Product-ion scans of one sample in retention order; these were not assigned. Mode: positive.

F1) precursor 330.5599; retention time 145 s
dominant [above 50% of base peak]: 162.0542 | major [20-50%]: 246.0070 / 264.0172 | minor [5-20%]: 84.0809 / 144.0446 / 163.0580 / 202.0173 / 208.0604 / 220.0277 / 238.0381 / 268.1892 / 282.0277 | trace [below 5%]: 130.0861 / 184.0062 / 190.0489 / 192.0309 / 206.0107 / 218.0110 / 254.0337 / 256.0493

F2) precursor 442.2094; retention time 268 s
dominant [above 50% of base peak]: 137.0589 | major [20-50%]: 250.1438 / 323.0907 | minor [5-20%]: 97.0637 / 109.1009 / 119.0854 / 130.0848 / 133.1020 / 138.0629 / 145.0258 / 147.1165 / 149.0573 / 177.0555 / 179.0714 / 201.0527 / 251.1476 / 256.0583 / 267.1707 / 298.1077 / 315.1331 / 324.0941 / 351.0868 / 375.2279 / 422.1579 / 439.1855 / 440.1794 / 440.2597 | trace [below 5%]: 86.0941 / 155.1050 / 159.1164 / 163.1156 / 191.1048 / 268.1762 / 371.2550 / 423.1652 / 439.2239

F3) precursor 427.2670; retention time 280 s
dominant [above 50% of base peak]: 427.2667 | major [20-50%]: 137.0594 | minor [5-20%]: 107.0494 / 121.0998 / 146.0272 / 163.0721 / 189.0493 / 220.1320 / 250.1464 / 353.2476 / 425.2491 | trace [below 5%]: 95.0839 / 107.0850 / 118.0835 / 119.0829 / 120.0778 / 123.0413 / 138.0635 / 147.1166 / 149.0594 / 155.1094 / 159.1177 / 175.1129 / 213.1636 / 216.1055 / 217.0524 / 225.0876 / 237.1565 / 242.1260 / 267.1707 / 307.0963 / 325.1121 / 335.2375 / 371.2546 / 392.1850 / 424.1770

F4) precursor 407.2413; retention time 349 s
dominant [above 50% of base peak]: 407.2433 | major [20-50%]: 405.2329 | minor [5-20%]: 110.0653 / 123.0798 / 124.0869 / 145.1010 / 147.1152 / 157.1015 / 161.0966 / 163.0741 / 185.1301 / 197.1273 / 203.1431 / 241.1617 / 251.0864 / 253.1573 / 269.1428 / 269.1909 / 307.2407 / 309.2570 / 325.2625 / 335.2346 / 353.2454 / 371.2621 / 372.2586

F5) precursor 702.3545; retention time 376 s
dominant [above 50% of base peak]: 702.3553 | minor [5-20%]: 539.3217 | trace [below 5%]: 123.0412 / 137.0596 / 152.0553 / 179.0678 / 181.0832 / 184.0443 / 195.0989 / 197.0482 / 197.0781 / 209.0811 / 211.0942 / 237.1126 / 249.1092 / 277.2179 / 281.0941 / 293.1204 / 309.1701 / 333.2012 / 335.1339 / 336.1329 / 393.2539 / 434.1640 / 451.1727 / 464.1750 / 496.1451 / 498.1646 / 499.1658 / 546.2917 / 672.3511 / 684.3503 / 699.3467 / 699.4369 / 699.5019 / 700.4247

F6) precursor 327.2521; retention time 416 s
dominant [above 50% of base peak]: 327.2515 | minor [5-20%]: 109.1019 / 113.0568 / 121.1030 / 123.0408 / 123.1155 / 181.0682 / 183.0620 / 253.1072 / 253.1414 / 255.1200 / 257.1427 / 267.1217 / 325.1642 / 325.2100

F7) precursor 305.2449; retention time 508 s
dominant [above 50% of base peak]: 303.1382

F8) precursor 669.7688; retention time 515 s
dominant [above 50% of base peak]: 669.7681 | minor [5-20%]: 97.0626 / 123.0428 / 137.0552 / 181.0845 / 195.0996 / 197.0774 / 200.9501 / 211.0913 / 223.0934 / 235.1267 / 237.1088 / 255.1157 / 269.1359 / 279.1199 / 295.1525 / 311.1433 / 323.1498 / 351.1759 / 369.1839 / 667.3221 / 667.4052 / 667.4612 | trace [below 5%]: 121.0620 / 124.0443 / 193.0838 / 221.1151 / 251.1255 / 253.1053 / 291.1539 / 293.1334 / 337.1387 / 365.1576 / 423.2287 / 579.4248 / 614.7386

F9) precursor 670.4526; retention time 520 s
dominant [above 50% of base peak]: 670.4550 | minor [5-20%]: 123.0421 / 179.0674 / 181.0819 / 197.0775 / 207.0989 / 237.1095 / 251.1223 / 255.1179 | trace [below 5%]: 137.0580 / 150.0604 / 177.0876 / 193.0817 / 195.0987 / 200.9508 / 235.1312 / 238.1095 / 271.1115 / 279.1298 / 283.2594 / 293.1721 / 295.1523 / 329.1459 / 367.2050 / 369.1891 / 371.1636 / 425.2090 / 443.2188 / 667.3740 / 667.4370 / 668.3571 / 668.7151

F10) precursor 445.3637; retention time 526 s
dominant [above 50% of base peak]: 445.3627 | minor [5-20%]: 123.0396 / 255.1201 / 443.3506 | trace [below 5%]: 121.0614 / 137.0576 / 177.0908 / 181.0822 / 184.8879 / 189.1664 / 193.0834 / 195.0984 / 197.0751 / 209.0785 / 237.1050 / 295.1530 / 313.1609 / 369.1903 / 442.3553 / 443.2197 / 443.2862

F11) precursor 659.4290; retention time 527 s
dominant [above 50% of base peak]: 659.4259 | minor [5-20%]: 123.0397 / 181.0832 / 197.0752 / 209.0786 / 657.4197 | trace [below 5%]: 90.9771 / 115.0741 / 177.0884 / 179.0682 / 184.8875 / 195.0967 / 211.0909 / 213.0627 / 221.1122 / 223.0937 / 225.0742 / 252.8759 / 255.1218 / 268.1249 / 269.1404 / 311.1477 / 320.8505 / 330.1611 / 345.1449 / 346.7895 / 353.1933 / 367.1730 / 431.3408 / 638.2692 / 655.9333 / 656.4335 / 656.9343 / 657.0856 / 657.3329 / 657.5059

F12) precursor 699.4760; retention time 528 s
dominant [above 50% of base peak]: 699.4720 | minor [5-20%]: 123.0416 / 226.9492 / 674.1014 / 674.4393 | trace [below 5%]: 121.0613 / 137.0566 / 158.9604 / 181.0803 / 195.0983 / 197.0784 / 207.0965 / 209.0774 / 211.0934 / 223.0954 / 235.1265 / 237.1071 / 239.0866 / 253.1053 / 255.1148 / 277.1405 / 295.1618 / 309.1298 / 310.1100 / 311.1412 / 323.1460 / 327.1870 / 339.1451 / 365.1864 / 369.1923 / 670.9492 / 674.7745 / 696.9349 / 697.3538 / 697.4351 / 697.6882

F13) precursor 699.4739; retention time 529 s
dominant [above 50% of base peak]: 699.4714 | minor [5-20%]: 123.0397 | trace [below 5%]: 137.0564 / 164.0787 / 181.0822 / 183.0608 / 184.8872 / 195.0981 / 197.0771 / 209.0728 / 211.0961 / 221.1140 / 223.0924 / 226.9521 / 253.1368 / 255.1176 / 267.1180 / 279.1165 / 279.1589 / 309.1305 / 311.1482 / 327.1395 / 351.1755 / 365.1893 / 395.2038 / 397.1736 / 398.1945 / 403.1951 / 644.7480 / 674.1010 / 674.4319 / 674.7653 / 675.1227 / 696.4556 / 697.3707 / 697.4732

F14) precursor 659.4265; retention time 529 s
dominant [above 50% of base peak]: 659.4257 | minor [5-20%]: 123.0404 / 165.0850 / 181.0831 / 195.0966 / 209.0744 / 211.0949 / 235.1285 / 251.1220 / 252.8749 / 320.8611 / 369.1874 / 385.1823 / 599.4577 / 657.3679 / 657.4495 | trace [below 5%]: 177.0874 / 179.0664 / 193.0811 / 197.0761 / 198.0853 / 223.0938 / 237.1073 / 255.1194 / 329.1585 / 341.1578 / 343.1698 / 346.7968 / 355.1645 / 395.2085 / 603.4991 / 626.4279 / 656.4471 / 657.2130 / 657.5097

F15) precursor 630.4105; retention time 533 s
dominant [above 50% of base peak]: 630.4111 | major [20-50%]: 626.9316 / 627.4354 | minor [5-20%]: 123.0408 / 137.0556 / 179.0659 / 181.0813 / 183.0607 / 193.0828 / 195.0975 / 197.0795 / 221.1146 / 223.0913 / 235.1304 / 237.1110 / 255.1142 / 271.1136 / 325.1670 / 329.1535 / 627.3192 / 627.9317 / 628.3975 / 628.4241 / 628.6422 | trace [below 5%]: 158.9640 / 163.0704 / 165.0526 / 295.1527 / 309.1317 / 309.1566 / 327.1443 / 331.1037 / 341.1544 / 351.2100 / 367.2051 / 628.8980

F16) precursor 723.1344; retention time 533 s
dominant [above 50% of base peak]: 723.1356 | major [20-50%]: 721.4862 | minor [5-20%]: 123.0407 / 137.0559 / 181.0854 / 193.0842 / 255.1179 | trace [below 5%]: 90.9751 / 197.0746 / 205.1196 / 221.1094 / 223.1036 / 226.9509 / 237.1032 / 251.1232 / 252.8724 / 253.1024 / 253.1413 / 267.1146 / 277.1396 / 309.1270 / 313.1236 / 329.1670 / 337.1592 / 361.2660 / 367.2071 / 387.2058 / 389.2211 / 437.2124 / 439.2365 / 453.2093 / 708.4671 / 720.1100 / 720.4724 / 720.7891 / 721.0949

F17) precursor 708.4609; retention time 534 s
dominant [above 50% of base peak]: 708.4590 | minor [5-20%]: 123.0414 / 137.0554 / 181.0833 / 237.1098 | trace [below 5%]: 153.0522 / 179.0687 / 184.0681 / 195.0976 / 197.0784 / 200.9528 / 209.0781 / 211.0931 / 221.1137 / 223.0903 / 251.1244 / 253.1009 / 253.1386 / 255.1153 / 267.1214 / 279.1192 / 283.1108 / 293.1391 / 295.1479 / 297.1313 / 307.1525 / 309.1281 / 311.1527 / 313.1628 / 329.1537 / 403.1876 / 705.4359 / 705.5210 / 706.1058 / 706.4490 / 706.7604

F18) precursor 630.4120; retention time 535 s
dominant [above 50% of base peak]: 630.4105 | major [20-50%]: 123.0401 / 355.0667 / 626.9290 | minor [5-20%]: 137.0595 / 165.0500 / 179.1066 / 181.0809 / 193.0821 / 197.0769 / 207.0977 / 209.0757 / 223.0633 / 225.0435 / 237.1099 / 251.1256 / 253.1366 / 255.1204 / 266.9975 / 281.0493 / 285.0072 / 286.0065 / 299.0596 / 309.1688 / 327.1357 / 329.1556 / 341.0190 / 341.1591 / 371.0975 / 627.3330 / 627.4328 / 627.5076 / 627.9353 / 628.4021 / 628.6478 / 628.9005

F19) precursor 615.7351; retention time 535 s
dominant [above 50% of base peak]: 615.7356 | major [20-50%]: 329.2386 | minor [5-20%]: 123.0403 / 181.0804 / 193.0832 / 195.0965 / 197.0759 / 207.0960 / 209.0773 / 223.0936 / 235.1293 / 237.1109 / 239.1231 / 251.1271 / 253.1055 / 255.1198 / 269.1316 / 295.1504 / 309.1687 / 314.1630 / 335.2210 / 351.1750 / 612.4133 / 613.3419 / 613.4308 / 613.4839 | trace [below 5%]: 121.0618 / 137.0553 / 153.0493 / 177.0927 / 179.0673 / 221.1157 / 239.0892 / 271.1110 / 313.1553 / 557.4122

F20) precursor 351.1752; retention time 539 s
dominant [above 50% of base peak]: 349.1805 | minor [5-20%]: 123.0379 / 163.0737 / 221.1111 / 223.0919 / 235.0932 / 237.1050 / 265.1008 / 291.1205 / 291.1552 / 293.1346 / 351.1766 | trace [below 5%]: 179.0667 / 209.0782 / 295.1526

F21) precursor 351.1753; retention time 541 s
dominant [above 50% of base peak]: 349.1798 | major [20-50%]: 351.1745 | minor [5-20%]: 123.0410 / 125.0218 / 181.0815 / 193.0822 / 223.0915 / 233.1094 / 235.0936 / 235.1273 / 237.1099 / 291.1533 / 293.1312 | trace [below 5%]: 109.0988 / 163.0750 / 207.1015 / 219.0924 / 277.1429 / 349.2707

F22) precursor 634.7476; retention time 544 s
dominant [above 50% of base peak]: 634.7451 | major [20-50%]: 632.1486 | minor [5-20%]: 137.0545 / 181.0789 / 193.0838 / 197.0773 / 209.0766 / 226.9470 / 294.8653 / 631.8995 / 632.4033 / 633.1488 | trace [below 5%]: 123.0398 / 158.9618 / 164.0791 / 177.0842 / 179.0681 / 184.8885 / 195.1010 / 226.8753 / 235.1271 / 237.1099 / 251.1252 / 255.1178 / 291.1523 / 295.1475 / 307.1476 / 311.2958 / 323.1460 / 329.1519 / 347.1723 / 362.8513 / 631.4365 / 632.3543 / 632.4929 / 632.6487

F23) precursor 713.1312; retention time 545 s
dominant [above 50% of base peak]: 713.1279 | minor [5-20%]: 123.0420 / 237.1067 | trace [below 5%]: 87.0453 / 117.0918 / 137.0560 / 164.0808 / 165.0527 / 179.0647 / 181.0821 / 184.8880 / 191.1035 / 193.0790 / 194.0855 / 195.1057 / 197.0773 / 207.0970 / 209.0758 / 223.0892 / 237.1470 / 255.1205 / 283.1132 / 309.1631 / 310.9317 / 311.1449 / 327.1417 / 329.1477 / 337.1603 / 339.1405 / 351.1752 / 385.1794 / 678.4360 / 711.1047 / 711.3460 / 711.4371 / 711.5127

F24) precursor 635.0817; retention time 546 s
dominant [above 50% of base peak]: 633.4340 / 635.0834 | minor [5-20%]: 123.0412 / 181.0810 / 193.0855 / 226.9488 / 237.1073 / 255.1134 / 294.8622 / 329.1530 / 631.9048 / 632.1513 / 632.3978 / 632.4425 / 632.6542 / 633.1458 | trace [below 5%]: 158.9622 / 165.0553 / 195.0633 / 195.1071 / 197.0817 / 207.0980 / 209.0774 / 221.1129 / 226.8727 / 263.1251 / 269.1313 / 293.1307 / 293.1703 / 351.1798 / 362.8488 / 407.2410 / 460.3778 / 632.8954 / 633.3094

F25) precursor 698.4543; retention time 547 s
dominant [above 50% of base peak]: 698.4512 | minor [5-20%]: 123.0403 / 137.0566 | trace [below 5%]: 158.9630 / 179.0674 / 181.0797 / 193.0810 / 195.0968 / 197.0797 / 209.0778 / 221.1143 / 223.0902 / 226.9517 / 235.1289 / 237.1087 / 255.1158 / 265.1031 / 265.1314 / 267.1186 / 271.1159 / 279.1191 / 281.1316 / 294.8639 / 311.1460 / 362.8512 / 381.1818 / 385.1542 / 431.3538 / 439.1828 / 620.4012 / 679.6806 / 679.9223 / 695.3580 / 695.4588 / 696.4113 / 696.7517

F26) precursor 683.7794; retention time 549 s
dominant [above 50% of base peak]: 683.7776 | minor [5-20%]: 123.0402 / 193.0814 / 197.0783 / 251.1245 / 255.1188 | trace [below 5%]: 121.0601 / 137.0566 / 151.0711 / 163.0690 / 184.8846 / 195.0971 / 209.0740 / 216.9199 / 223.0924 / 237.1068 / 239.0861 / 252.1252 / 253.0994 / 263.1221 / 265.1011 / 267.1166 / 295.1507 / 309.1646 / 311.1386 / 320.8595 / 325.1587 / 329.1531 / 367.1659 / 381.1821 / 383.1803 / 425.2147 / 644.4031 / 680.1724 / 681.3707 / 681.4449

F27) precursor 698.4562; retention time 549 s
dominant [above 50% of base peak]: 698.4545 | minor [5-20%]: 123.0399 / 137.0548 / 181.0811 / 197.0773 / 211.0902 / 226.9486 / 255.1202 | trace [below 5%]: 158.9621 / 164.0746 / 179.0676 / 195.0965 / 205.0850 / 209.0790 / 221.1070 / 223.0916 / 235.0930 / 235.1289 / 239.1193 / 249.1098 / 253.1393 / 269.1345 / 295.1493 / 313.1627 / 325.1600 / 339.1354 / 362.9212 / 437.2019 / 679.4183 / 679.6747 / 679.9402 / 695.3322 / 695.4291 / 695.4907 / 696.4583 / 696.7524

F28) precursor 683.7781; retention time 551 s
dominant [above 50% of base peak]: 683.7771 | minor [5-20%]: 123.0412 / 137.0552 / 164.0779 / 181.0810 / 193.0807 | trace [below 5%]: 165.0527 / 177.0847 / 179.1004 / 195.0978 / 197.0752 / 200.9499 / 209.0768 / 216.9232 / 226.9511 / 235.1258 / 237.1063 / 251.1225 / 253.1006 / 255.1152 / 267.1169 / 279.1542 / 295.1497 / 311.1417 / 319.1836 / 323.1474 / 325.1558 / 329.1587 / 341.1493 / 369.1887 / 381.1953 / 399.1957 / 668.9323 / 681.3240 / 681.4463 / 682.0669

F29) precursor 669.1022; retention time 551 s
dominant [above 50% of base peak]: 669.1022 | minor [5-20%]: 123.0410 / 193.0803 / 209.0768 | trace [below 5%]: 137.0547 / 149.0585 / 165.0500 / 179.0711 / 181.0782 / 195.0584 / 195.0947 / 197.0758 / 197.1165 / 200.9492 / 211.0910 / 221.1126 / 226.9505 / 235.1302 / 237.1075 / 253.1049 / 255.1147 / 267.1108 / 277.1757 / 295.1514 / 311.1448 / 311.2869 / 313.1573 / 323.1429 / 329.1559 / 333.2027 / 364.2461 / 381.1901 / 620.3858 / 654.4149 / 667.4068 / 667.4610

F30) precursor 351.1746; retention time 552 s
dominant [above 50% of base peak]: 349.1799 | minor [5-20%]: 123.0389 / 181.0823 / 209.0743 / 221.1135 / 223.0886 / 237.1072 / 293.1344 / 351.1766 | trace [below 5%]: 95.0855 / 193.0824 / 291.1528

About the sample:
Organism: Mus musculus
Mass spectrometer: maXis
Preparation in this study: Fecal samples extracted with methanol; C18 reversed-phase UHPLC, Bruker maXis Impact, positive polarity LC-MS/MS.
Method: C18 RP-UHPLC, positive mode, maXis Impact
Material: feces
Extract: methanol
Project: SEED Mouse Fecal
